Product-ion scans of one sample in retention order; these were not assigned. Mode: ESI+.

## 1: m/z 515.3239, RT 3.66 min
89.060 100
102.068 23
133.086 94
142.091 17
144.077 20
146.096 27
149.098 18
155.100 47
166.090 48
169.119 16
175.117 18
177.111 38
187.119 17
199.126 19
206.136 23
210.117 42
222.143 17
265.175 15
283.124 17
284.150 19
320.138 15
361.145 16
363.149 24
378.276 22
512.264 24
513.231 37
513.282 55
513.608 16

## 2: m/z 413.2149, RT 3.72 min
86.061 5
95.087 7
125.057 6
147.079 6
153.039 5
155.100 5
157.080 6
165.139 7
171.098 5
175.095 6
183.098 6
187.099 5
191.110 5
209.049 7
209.115 5
211.097 5
228.173 5
253.105 8
296.166 6
345.656 5
350.134 5
359.259 7
393.257 6
396.281 7
411.196 12
411.256 11
411.298 7
413.217 100

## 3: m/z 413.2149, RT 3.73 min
85.068 5
89.060 4
113.095 4
123.076 5
159.082 5
163.113 5
165.052 3
185.115 4
217.142 3
221.158 3
225.112 5
235.110 3
235.162 5
239.123 5
245.137 4
261.121 5
269.104 4
311.188 4
318.073 3
359.252 6
375.213 4
375.253 9
377.229 6
379.248 5
395.241 5
411.171 7
411.220 9
413.214 100

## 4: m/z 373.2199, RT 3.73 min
80.056 46
97.071 61
116.083 69
125.059 48
127.075 54
133.101 75
135.080 56
147.073 57
157.074 59
165.087 100
186.115 56
203.102 59
214.155 56
215.084 54
223.080 48
224.052 54
249.110 87
249.154 77
256.166 51
269.145 56
279.207 48
293.211 49
296.032 49
303.186 62
338.016 51
342.081 48
353.177 56
355.215 80

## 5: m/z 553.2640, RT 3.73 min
87.045 10
89.065 8
123.042 9
124.081 14
133.087 48
135.119 9
155.102 14
164.106 10
168.116 11
173.086 9
177.110 32
181.050 94
182.052 14
188.101 10
193.156 10
211.169 38
221.147 11
243.147 8
265.812 8
268.128 7
325.196 20
339.090 8
343.104 30
425.230 8
533.304 9
535.323 9
550.321 20
551.319 100

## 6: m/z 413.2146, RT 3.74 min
109.115 3
111.079 3
124.078 3
133.090 3
143.107 4
155.108 3
165.052 2
175.122 3
193.118 3
209.119 3
211.134 2
224.130 3
227.137 2
239.129 3
242.112 2
251.168 2
253.110 4
267.156 3
270.287 2
283.112 3
303.144 2
359.154 2
359.220 3
359.247 3
375.256 2
411.213 7
411.266 3
413.214 100

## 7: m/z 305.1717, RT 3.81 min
83.046 6
95.051 10
102.094 7
111.119 10
117.058 7
121.063 6
123.078 5
123.106 8
133.100 6
144.057 7
152.064 7
165.082 6
174.053 6
182.079 10
184.082 6
199.060 6
207.134 6
221.109 5
225.098 6
240.120 6
245.075 6
247.097 6
249.180 10
257.136 6
261.183 6
269.232 7
303.157 19
305.171 100

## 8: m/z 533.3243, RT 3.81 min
85.031 20
89.060 26
103.076 27
109.064 26
133.087 62
188.107 21
191.142 18
193.097 19
223.052 19
239.135 27
253.158 27
283.167 18
284.140 25
305.171 33
321.128 19
339.727 20
340.088 19
389.200 19
414.748 18
420.313 21
425.152 20
461.342 18
477.319 38
499.301 18
503.192 19
515.295 20
530.297 21
531.287 100

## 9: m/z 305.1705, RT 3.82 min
95.085 14
108.056 13
111.084 14
124.994 13
141.051 14
148.024 19
159.119 17
165.068 17
167.043 16
175.112 15
195.067 14
213.126 16
215.058 14
217.110 13
221.069 14
233.096 17
243.160 14
247.131 14
269.190 21
269.220 22
270.187 15
281.114 15
284.057 14
295.153 17
295.676 19
301.124 14
303.147 14
305.172 100

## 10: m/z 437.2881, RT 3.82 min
109.108 2
133.107 3
139.023 3
147.042 2
147.082 3
151.076 3
155.102 3
174.094 3
189.135 3
200.136 3
207.110 3
209.082 3
221.160 3
223.098 3
228.107 2
237.151 2
251.159 2
266.183 3
281.095 3
319.151 4
335.183 3
377.226 6
393.180 3
401.283 2
407.202 3
419.272 3
435.269 63
437.287 100

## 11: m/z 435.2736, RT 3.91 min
82.077 2
99.046 2
147.109 3
167.123 2
197.125 2
209.119 2
223.086 2
227.133 4
231.131 4
283.144 3
296.152 2
317.164 2
319.150 4
335.178 4
340.266 2
361.171 3
373.241 3
377.199 3
377.228 7
378.232 4
383.216 4
401.221 6
402.231 4
417.267 4
433.153 2
433.220 7
433.260 17
435.271 100

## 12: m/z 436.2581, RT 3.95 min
125.092 18
127.079 20
133.098 16
137.134 15
165.089 18
167.070 14
167.113 13
179.999 12
191.093 14
196.113 14
202.116 13
213.112 36
227.127 41
232.124 15
245.140 30
305.175 14
319.151 55
327.212 13
333.160 13
335.172 18
361.164 13
401.213 100
417.264 44
418.180 14
433.207 26
433.250 16
434.229 34
434.260 32

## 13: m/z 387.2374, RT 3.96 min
83.052 5
97.100 6
98.104 5
109.102 5
125.097 23
129.101 5
136.118 5
151.010 5
171.114 5
177.130 7
189.111 10
215.133 5
216.091 6
227.133 12
235.085 5
291.200 7
307.312 5
341.204 5
342.158 5
367.265 6
369.216 8
369.267 6
370.182 6
383.984 5
385.163 6
385.204 13
385.306 6
387.237 100

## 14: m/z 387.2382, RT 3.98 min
111.079 5
119.086 5
125.096 9
139.113 6
141.132 5
143.106 9
146.073 6
147.079 7
157.099 5
158.079 5
167.106 5
171.101 5
185.078 5
189.099 9
203.137 5
207.054 6
240.107 6
245.066 12
253.192 7
285.227 6
321.679 7
323.157 6
351.220 8
372.045 5
385.187 5
385.256 11
385.298 5
387.235 100

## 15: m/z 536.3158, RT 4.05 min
89.060 10
102.067 13
133.091 12
145.085 11
172.120 11
174.104 14
184.079 13
191.071 12
191.104 11
193.046 11
221.141 13
233.137 12
234.119 13
247.090 13
267.157 12
319.184 14
321.154 14
335.188 12
361.231 14
419.244 17
435.279 11
475.260 18
517.311 33
519.335 14
533.306 74
534.278 42
534.318 51
536.323 100

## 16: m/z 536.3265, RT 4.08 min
89.059 10
97.067 7
102.064 8
124.083 14
133.085 28
155.098 9
161.097 9
173.123 6
177.117 9
195.103 7
207.104 6
209.161 6
227.164 9
258.128 6
309.165 8
419.230 6
422.245 7
453.220 7
477.251 7
503.305 7
515.307 11
517.278 8
519.320 9
521.312 7
533.307 58
534.280 14
534.316 37
536.323 100

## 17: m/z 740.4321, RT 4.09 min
104.098 9
125.002 9
184.074 100
186.080 8
248.116 9
271.095 9
275.203 8
286.020 7
301.233 10
323.189 13
335.167 8
351.170 8
391.206 9
391.250 7
455.231 8
471.184 13
477.213 8
485.205 12
570.190 7
571.144 9
600.289 9
726.034 8
734.334 11
737.279 8
737.333 12
737.403 7
738.411 17
740.426 52

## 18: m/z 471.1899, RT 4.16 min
91.056 5
95.087 7
105.067 5
111.080 5
123.114 6
125.098 12
139.110 5
191.125 5
203.139 8
209.049 8
211.167 5
245.069 8
245.136 5
263.077 10
273.110 5
283.082 7
294.239 5
298.147 4
299.146 6
301.094 14
319.112 10
396.666 4
435.309 5
455.243 11
468.279 10
469.239 9
469.276 15
471.193 100

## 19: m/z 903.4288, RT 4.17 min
209.048 3
227.057 6
245.071 6
263.083 13
301.095 14
319.105 4
415.170 2
455.226 4
456.226 3
471.191 100
472.197 23
473.194 5
477.206 3
477.285 2
901.533 2
903.425 10

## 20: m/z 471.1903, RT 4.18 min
81.036 6
123.120 6
127.119 6
135.071 6
139.072 7
159.123 8
190.115 7
193.083 7
197.051 9
213.101 6
227.060 8
227.127 12
242.885 7
245.069 48
245.138 14
263.079 8
279.137 8
297.170 8
301.089 15
301.133 8
319.109 11
451.310 7
453.166 9
455.227 8
468.250 7
469.234 14
469.301 7
471.188 100

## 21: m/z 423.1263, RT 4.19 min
80.058 15
137.104 13
139.112 78
151.115 16
156.014 39
169.075 13
183.101 19
211.099 14
216.130 12
239.114 18
246.147 11
247.133 12
251.154 12
257.156 13
263.175 14
268.127 19
285.021 100
286.022 30
287.019 61
288.028 24
309.202 12
327.696 12
330.656 14
351.273 12
407.246 16
421.192 43
421.251 48
423.126 84

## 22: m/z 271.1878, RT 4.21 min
93.071 4
99.047 4
112.042 3
121.093 4
123.115 10
139.080 3
139.118 4
143.095 4
152.108 5
153.094 3
162.104 4
169.988 4
180.999 3
187.024 4
187.107 3
197.147 3
203.061 5
205.200 3
211.147 4
217.073 4
220.106 4
231.111 6
238.113 9
241.076 4
250.117 6
251.198 3
269.137 3
271.187 100

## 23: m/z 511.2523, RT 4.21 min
81.072 14
147.119 16
171.065 10
223.133 12
231.099 19
241.088 12
245.074 10
249.105 13
253.084 11
253.147 11
267.117 23
267.156 20
295.197 11
304.142 11
307.147 11
352.138 11
359.128 13
392.255 11
417.231 11
419.211 11
423.160 10
493.261 12
493.318 15
494.258 12
508.292 17
509.260 52
509.307 60
511.249 100

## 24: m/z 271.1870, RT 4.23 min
81.068 6
121.100 8
123.085 13
133.066 8
138.065 8
151.118 7
152.115 7
155.115 5
166.077 6
170.083 8
171.052 8
181.062 6
187.087 6
202.091 7
209.148 5
211.136 9
215.141 5
237.023 6
242.079 8
246.999 6
247.086 5
248.079 5
250.131 8
253.188 5
253.213 5
256.893 7
262.027 7
271.189 100

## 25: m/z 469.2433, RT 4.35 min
123.044 14
125.096 10
151.111 9
158.106 10
159.119 16
173.075 11
196.168 8
218.171 9
247.144 11
250.131 9
255.171 9
267.157 13
276.168 9
281.138 9
281.213 9
323.158 9
326.667 14
347.667 10
368.192 9
376.691 9
415.277 15
435.768 9
451.288 11
453.250 9
466.254 27
467.191 16
467.251 49
469.239 100

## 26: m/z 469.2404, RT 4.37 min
123.042 13
135.114 10
148.116 10
155.099 9
159.119 10
167.071 11
168.110 12
177.049 9
181.122 11
203.106 10
209.098 10
218.102 10
219.140 10
235.129 9
237.152 9
245.135 12
255.086 11
305.184 11
380.183 9
389.239 9
435.267 11
451.225 17
453.286 13
466.240 44
466.768 11
467.237 36
467.296 25
469.241 100

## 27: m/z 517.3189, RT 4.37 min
89.061 19
95.084 12
121.097 15
126.108 12
133.091 38
139.079 12
144.072 12
178.107 13
187.152 25
202.120 15
227.058 14
233.013 13
245.068 17
249.134 14
265.149 17
283.184 13
305.169 15
317.175 19
354.693 14
359.163 17
370.237 15
421.030 18
461.253 14
489.193 13
514.281 17
514.968 19
515.290 44
517.312 100

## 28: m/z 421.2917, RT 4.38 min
95.084 7
125.090 9
145.100 5
149.101 5
166.092 5
167.977 5
175.025 5
179.071 8
207.138 4
213.157 5
235.091 5
239.167 5
253.041 5
254.186 5
279.116 8
289.100 5
321.064 5
333.186 5
345.094 5
361.235 5
367.169 5
403.281 6
404.266 5
417.182 5
418.170 6
419.202 8
419.243 68
421.292 100

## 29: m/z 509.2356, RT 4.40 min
82.072 9
85.068 10
99.046 12
117.089 9
123.118 11
163.113 17
177.115 14
183.110 15
213.111 13
231.168 9
235.060 10
245.071 9
263.086 9
311.189 10
321.130 10
351.126 12
423.144 9
425.174 9
435.270 9
491.308 10
493.325 12
499.274 11
506.266 18
506.311 41
506.809 13
507.251 38
507.300 56
509.240 100

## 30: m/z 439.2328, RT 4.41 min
81.075 3
93.069 7
109.064 5
111.083 3
125.099 5
193.164 4
202.121 5
202.162 4
211.095 6
217.142 4
223.123 3
249.162 3
266.193 3
275.051 3
294.116 10
312.124 6
320.188 3
325.173 3
343.177 3
405.228 3
419.288 3
423.123 4
423.270 4
425.255 4
436.273 15
437.242 12
437.275 20
439.230 100

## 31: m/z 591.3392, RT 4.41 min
102.070 25
115.075 28
133.085 22
137.094 21
155.105 27
159.104 33
161.084 40
171.103 28
182.058 21
227.163 40
245.141 22
263.154 28
265.133 21
335.249 27
336.714 23
351.201 28
369.234 27
377.167 24
387.238 57
398.237 24
399.202 27
415.227 38
465.242 23
477.253 34
553.335 27
555.346 21
588.348 44
589.320 100

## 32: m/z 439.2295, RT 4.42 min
89.061 3
95.083 4
130.063 3
138.096 3
163.062 4
183.030 3
185.131 6
189.008 3
189.046 4
189.135 3
229.139 4
245.137 4
253.143 4
261.140 3
262.140 7
267.121 5
269.186 3
294.115 5
312.132 7
377.262 3
397.112 5
423.127 7
436.247 3
436.275 7
437.250 18
437.288 10
437.397 3
439.230 100

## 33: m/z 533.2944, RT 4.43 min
89.062 18
133.107 12
135.118 14
137.098 12
167.111 13
187.106 16
209.098 11
227.130 11
251.123 13
333.209 16
356.182 11
356.208 12
373.223 24
377.191 11
377.227 14
393.229 12
401.212 15
419.202 12
419.233 11
434.267 11
477.283 14
515.292 20
516.320 11
517.311 11
530.352 12
531.297 100
531.344 38
531.652 15

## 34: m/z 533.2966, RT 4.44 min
105.069 23
185.080 18
199.097 24
227.127 16
233.119 17
235.814 15
247.131 17
277.173 19
291.204 15
307.149 20
309.169 18
319.186 21
327.178 16
331.170 15
333.176 21
345.195 31
346.187 14
373.187 19
373.227 25
419.227 19
433.246 15
475.244 15
481.316 18
495.286 22
497.283 16
498.318 17
515.276 15
531.296 100

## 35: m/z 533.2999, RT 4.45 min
101.061 23
125.097 19
133.101 25
139.088 16
141.054 20
143.073 16
165.086 16
209.155 22
221.104 20
245.137 19
269.141 16
275.119 16
277.161 16
285.082 18
293.172 21
307.146 19
333.665 17
369.228 22
387.245 25
417.233 29
419.237 40
477.289 42
497.267 17
513.308 19
515.299 25
516.277 17
531.257 65
531.297 100

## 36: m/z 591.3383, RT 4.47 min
124.080 20
141.096 20
163.109 21
171.097 26
177.111 28
189.111 38
213.111 20
227.131 58
234.147 20
297.135 20
368.222 28
369.225 21
377.187 20
379.214 20
387.239 57
393.224 26
403.223 43
411.240 20
430.219 24
431.253 23
513.127 21
555.314 46
571.301 22
573.367 20
574.339 31
589.290 21
589.335 58
591.347 100

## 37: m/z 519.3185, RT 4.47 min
124.073 11
127.074 11
134.090 10
135.078 11
153.092 10
191.142 15
199.106 9
217.141 18
227.124 11
231.127 12
263.166 12
275.168 10
293.181 17
319.183 10
324.161 12
329.180 9
331.121 9
359.205 22
373.220 11
377.198 12
423.157 9
431.248 13
447.327 10
467.318 15
481.300 11
501.304 11
517.287 73
517.316 100

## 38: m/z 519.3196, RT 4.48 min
87.082 7
135.065 7
139.074 13
167.101 8
177.125 7
209.157 8
217.135 7
223.140 7
227.129 7
229.076 7
231.124 7
245.141 8
283.152 8
293.175 8
295.211 10
330.182 9
350.075 7
373.217 9
374.221 10
392.192 7
419.258 8
464.281 8
483.287 10
501.306 15
516.259 10
517.264 23
517.307 51
519.325 100

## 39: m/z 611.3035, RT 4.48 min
89.058 17
101.065 10
111.083 9
124.080 11
133.085 12
163.118 14
166.089 9
225.133 14
227.170 10
249.153 9
332.707 9
335.175 11
365.168 11
368.184 10
387.234 10
391.658 12
409.223 11
431.320 11
457.249 20
547.113 11
559.326 10
566.305 11
568.367 11
577.366 12
608.316 10
609.291 20
609.353 41
611.302 100

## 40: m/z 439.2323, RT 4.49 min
90.064 5
97.101 4
108.046 6
109.045 3
111.085 3
127.114 3
130.064 5
133.995 3
155.104 5
177.089 6
191.124 5
222.101 5
233.137 7
234.148 6
237.038 5
264.092 5
283.084 4
294.113 8
303.139 5
312.127 12
323.147 7
367.223 6
375.200 4
421.260 6
436.270 14
437.248 15
437.284 9
439.229 100

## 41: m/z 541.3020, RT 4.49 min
83.087 11
99.082 10
107.087 12
111.064 10
121.093 13
125.103 10
133.085 19
143.105 12
163.078 11
176.105 10
177.112 14
182.121 11
203.104 11
283.153 14
319.230 19
328.184 10
367.252 18
387.236 11
435.275 13
503.338 11
507.357 11
509.203 15
520.372 10
521.289 13
533.699 11
539.294 34
539.332 29
541.294 100

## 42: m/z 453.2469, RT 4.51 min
119.040 7
125.097 13
129.052 7
138.045 7
139.090 7
149.059 9
164.119 10
173.134 13
181.123 8
189.111 11
197.097 9
204.142 7
211.140 7
231.139 7
245.053 7
272.026 7
277.089 7
282.167 7
349.196 8
353.200 7
388.190 7
417.213 8
437.254 8
450.232 9
450.253 8
451.220 23
451.266 66
453.247 100

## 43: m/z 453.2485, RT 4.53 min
79.055 11
93.068 15
123.079 17
124.083 11
128.117 13
133.082 9
133.105 10
139.072 12
165.050 11
191.106 14
227.124 12
246.127 12
249.064 16
251.218 13
265.154 18
286.171 10
291.198 10
292.201 12
293.209 9
353.215 13
379.200 9
411.111 10
421.191 10
421.244 13
435.268 15
450.298 14
451.261 100
453.250 63

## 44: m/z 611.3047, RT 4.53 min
99.082 8
125.094 8
137.099 8
145.100 7
155.106 6
175.097 8
177.107 6
247.188 7
259.107 7
281.231 6
290.160 7
307.197 6
318.184 6
323.092 6
335.170 6
349.198 8
365.209 8
369.200 6
374.201 6
423.205 9
437.223 9
453.205 7
458.246 6
538.331 6
608.329 9
609.325 34
609.413 6
611.304 100

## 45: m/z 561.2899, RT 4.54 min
89.062 20
115.075 14
131.086 14
133.088 24
157.085 16
189.114 19
213.113 26
227.130 31
235.130 16
239.181 16
251.127 14
369.187 30
373.187 31
383.207 18
387.204 17
401.220 25
483.336 14
507.265 25
525.264 28
526.268 16
543.278 40
543.327 17
544.283 19
545.333 15
557.835 15
558.311 15
558.347 21
559.326 100

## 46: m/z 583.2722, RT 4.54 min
85.063 10
99.084 8
127.106 10
133.085 11
139.079 11
157.083 9
173.119 9
177.110 12
189.111 14
228.107 8
237.091 8
253.140 8
267.161 11
270.143 8
313.178 8
353.197 9
379.186 9
395.179 13
397.233 9
509.258 10
514.281 8
533.305 10
563.369 12
564.365 8
567.316 9
580.364 8
581.344 32
583.277 100

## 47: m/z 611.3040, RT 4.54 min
89.057 21
125.093 9
135.078 19
151.079 15
168.111 12
187.114 9
189.115 21
205.128 9
226.082 11
237.146 14
267.156 10
269.138 10
283.159 13
315.058 9
333.209 10
335.183 11
393.198 10
395.207 10
403.227 11
423.194 23
451.266 11
458.246 14
501.253 11
539.248 11
608.317 30
608.400 13
609.320 59
611.304 100

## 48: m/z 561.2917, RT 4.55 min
115.076 21
133.088 20
157.085 18
171.105 30
177.107 24
189.116 19
227.128 100
245.141 53
265.150 25
272.161 20
277.179 28
293.074 17
305.175 20
349.153 17
369.201 17
373.189 23
389.250 21
397.218 34
401.222 66
515.324 18
525.268 36
541.308 24
541.347 18
543.293 17
544.277 19
555.236 23
558.342 30
559.319 72

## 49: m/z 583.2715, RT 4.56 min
111.084 11
121.064 7
125.096 9
137.065 11
153.087 10
189.116 11
209.150 14
224.133 13
239.174 7
299.117 17
303.162 12
305.178 12
326.205 12
394.200 7
395.169 13
409.178 17
465.264 8
472.312 8
503.327 10
570.651 8
580.082 9
580.278 12
580.350 48
581.051 8
581.255 11
581.295 21
581.362 23
583.273 100

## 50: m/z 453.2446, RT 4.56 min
93.071 6
107.093 6
109.099 9
113.069 5
127.056 7
135.091 6
137.094 8
147.119 5
183.098 10
205.097 11
206.108 6
226.098 5
234.110 6
249.154 7
256.091 5
266.148 6
267.124 10
275.182 6
277.217 5
283.179 8
358.160 5
433.271 6
434.235 5
450.251 7
451.237 17
451.272 35
451.359 5
453.248 100

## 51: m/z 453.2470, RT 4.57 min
125.097 5
135.080 10
135.116 5
151.053 5
160.077 9
163.114 9
179.063 6
179.099 5
185.127 6
189.171 7
222.084 5
226.110 5
227.130 17
230.108 6
236.072 5
249.094 5
257.072 7
267.123 6
285.101 5
335.146 6
335.213 6
403.267 5
407.178 6
414.346 6
433.245 7
442.179 7
451.267 63
453.246 100
